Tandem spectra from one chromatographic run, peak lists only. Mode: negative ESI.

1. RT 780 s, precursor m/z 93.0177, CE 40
65.040 | 100
74.991 | 86
73.011 | 58
76.988 | 55

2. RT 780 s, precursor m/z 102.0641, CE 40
102.064 | 100
66.051 | 64
70.299 | 61
55.778 | 60
69.742 | 59
65.484 | 59
75.380 | 54
58.281 | 51

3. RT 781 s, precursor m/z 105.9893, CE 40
59.996 | 100
78.959 | 17
105.989 | 9
71.080 | 8
83.986 | 7

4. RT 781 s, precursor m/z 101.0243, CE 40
72.383 | 100
60.631 | 98
72.691 | 93

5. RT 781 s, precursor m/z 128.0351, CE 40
128.035 | 100
79.957 | 74
92.308 | 40
78.887 | 38
64.753 | 36

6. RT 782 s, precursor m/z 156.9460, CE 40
78.959 | 100
156.946 | 78

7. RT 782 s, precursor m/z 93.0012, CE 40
65.040 | 100
74.991 | 86
76.988 | 68
73.012 | 29
93.001 | 20

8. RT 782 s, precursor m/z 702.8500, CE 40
174.957 | 100
350.920 | 66
156.946 | 56
78.959 | 14
74.893 | 9
61.084 | 8

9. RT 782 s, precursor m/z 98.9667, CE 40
57.035 | 100
93.339 | 95
61.120 | 82
55.257 | 78
86.903 | 76
51.394 | 74

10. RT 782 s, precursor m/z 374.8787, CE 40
356.857 | 100
338.858 | 71
278.867 | 71
276.889 | 42
78.959 | 37
156.946 | 32
246.819 | 10
216.912 | 6
260.880 | 5
138.935 | 5
193.965 | 3
58.036 | 3
276.857 | 3

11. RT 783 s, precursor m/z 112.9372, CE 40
112.937 | 100
79.957 | 19
68.996 | 16
77.045 | 3

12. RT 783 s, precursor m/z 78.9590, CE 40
78.959 | 100
78.919 | 2

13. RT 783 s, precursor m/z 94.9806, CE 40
77.970 | 100
50.213 | 4
68.556 | 4
52.913 | 4

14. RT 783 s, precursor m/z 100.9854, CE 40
65.715 | 100
60.371 | 99

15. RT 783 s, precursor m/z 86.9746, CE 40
78.959 | 100

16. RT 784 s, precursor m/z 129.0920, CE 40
129.092 | 100
78.319 | 11
84.224 | 10

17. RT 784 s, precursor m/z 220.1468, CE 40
220.147 | 100
205.123 | 30
148.053 | 7
55.044 | 1

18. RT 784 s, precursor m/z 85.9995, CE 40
86.000 | 100
76.078 | 9
62.083 | 9
51.082 | 8
78.928 | 8
76.984 | 8
54.037 | 7
63.082 | 7
61.029 | 7
65.053 | 7
73.053 | 7
58.068 | 7
81.984 | 6
57.059 | 6
57.942 | 6

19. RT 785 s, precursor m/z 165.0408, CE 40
149.009 | 100
165.041 | 18
121.029 | 18
74.990 | 10
91.022 | 4
93.001 | 3

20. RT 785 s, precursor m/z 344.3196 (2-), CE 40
335.313 | 100
344.316 | 79
298.840 | 39
296.860 | 36
78.959 | 29
396.987 | 29
147.271 | 27
144.881 | 23
91.997 | 23
93.200 | 21
54.824 | 21

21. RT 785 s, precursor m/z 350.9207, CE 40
174.957 | 100
156.946 | 78
78.959 | 20

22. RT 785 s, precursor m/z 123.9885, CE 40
85.734 | 100
79.661 | 98
62.149 | 96
73.383 | 94

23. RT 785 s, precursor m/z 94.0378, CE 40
94.038 | 100
76.970 | 10
66.035 | 6
66.043 | 2
58.957 | 2

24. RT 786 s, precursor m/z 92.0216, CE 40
75.990 | 100
74.991 | 27
59.967 | 10

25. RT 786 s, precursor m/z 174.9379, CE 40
156.946 | 100
78.959 | 46

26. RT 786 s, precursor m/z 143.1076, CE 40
90.665 | 100
118.720 | 89
113.353 | 84

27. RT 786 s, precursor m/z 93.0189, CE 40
65.040 | 100
74.991 | 72
76.988 | 57
73.012 | 33

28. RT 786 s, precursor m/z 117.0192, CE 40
99.926 | 100

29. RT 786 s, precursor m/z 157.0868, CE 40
78.959 | 100

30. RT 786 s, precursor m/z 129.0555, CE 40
100.128 | 100
56.317 | 91
58.583 | 89
111.567 | 87
71.200 | 86
51.064 | 79

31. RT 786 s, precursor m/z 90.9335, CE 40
74.991 | 100
90.934 | 8
59.967 | 7

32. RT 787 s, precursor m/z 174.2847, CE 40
156.946 | 100
78.959 | 42

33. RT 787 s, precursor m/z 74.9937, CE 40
59.967 | 100
74.991 | 71
74.994 | 41
73.029 | 4

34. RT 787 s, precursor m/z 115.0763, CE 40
99.926 | 100
92.857 | 15
63.398 | 14
50.463 | 14
99.402 | 13

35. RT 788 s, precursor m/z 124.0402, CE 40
124.040 | 100
94.030 | 44
118.850 | 32
85.866 | 30
94.942 | 29

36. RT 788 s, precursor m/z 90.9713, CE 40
74.991 | 100
59.967 | 7

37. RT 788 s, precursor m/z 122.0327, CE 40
54.080 | 100
94.030 | 99
60.889 | 93
57.950 | 79
59.963 | 76

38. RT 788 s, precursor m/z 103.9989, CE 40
62.565 | 100
82.652 | 95

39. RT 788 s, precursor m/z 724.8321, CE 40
372.894 | 100
174.957 | 87
156.946 | 52
336.869 | 27
354.880 | 20
548.856 | 13
276.892 | 11
258.883 | 11
350.921 | 8
64.903 | 6

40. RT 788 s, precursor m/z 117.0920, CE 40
99.926 | 100

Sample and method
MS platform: Thermo Q Exactive HF-X Orbitrap
Run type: pooled QC
Method: negative ion data-dependent MS/MS
Sample: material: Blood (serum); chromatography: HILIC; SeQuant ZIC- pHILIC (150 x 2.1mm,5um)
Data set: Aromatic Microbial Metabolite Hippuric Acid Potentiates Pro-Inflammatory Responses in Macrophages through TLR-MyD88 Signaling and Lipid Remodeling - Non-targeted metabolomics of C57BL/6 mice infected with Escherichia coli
